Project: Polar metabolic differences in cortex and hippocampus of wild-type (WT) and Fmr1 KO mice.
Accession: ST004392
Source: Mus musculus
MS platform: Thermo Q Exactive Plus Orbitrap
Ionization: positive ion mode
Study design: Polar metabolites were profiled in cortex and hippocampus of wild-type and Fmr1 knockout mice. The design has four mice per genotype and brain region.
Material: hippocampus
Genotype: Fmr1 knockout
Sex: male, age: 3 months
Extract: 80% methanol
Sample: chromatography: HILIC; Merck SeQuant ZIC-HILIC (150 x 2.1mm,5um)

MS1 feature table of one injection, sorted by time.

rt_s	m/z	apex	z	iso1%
112	129.091	1.8e5	-	-
112	267.159	1.6e5	-	-
112	254.211	1.6e5	-	-
112	83.050	1.6e5	-	-
112	217.122	1.6e5	-	-
112	95.050	1.5e5	-	-
112	318.191	1.4e5	-	-
112	213.112	1.4e5	-	-
112	237.185	1.4e5	-	-
112	243.159	1.3e5	-	-
112	283.154	1.2e5	-	-
112	923.485	1.0e5	-	-
112	342.248	8.9e4	-	-
112	157.122	8.4e4	-	-
112	281.174	7.8e4	-	-
112	426.357	7.3e4	-	-
112	255.195	7.3e4	-	-
114	153.091	6.0e5	-	-
114	91.055	5.8e5	-	-
114	109.065	4.8e5	-	-
114	211.133	4.4e5	-	-
114	177.127	4.1e5	-	-
114	271.154	3.9e5	-	-
114	167.107	3.5e5	-	-
114	107.086	3.5e5	-	-
114	262.165	3.2e5	-	-
114	193.122	3.2e5	-	-
114	151.112	2.8e5	-	-
114	288.253	2.7e5	-	-
114	175.112	2.7e5	-	-
114	133.101	2.7e5	-	-
114	372.310	2.6e5	-	-
114	306.191	2.6e5	-	-
114	105.070	2.6e5	-	-
114	260.149	2.5e5	-	-
114	81.070	2.5e5	-	-
114	468.308	2.2e5	-	-
114	223.133	2.1e5	-	-
114	169.122	2.1e5	-	-
114	147.080	1.8e5	-	-
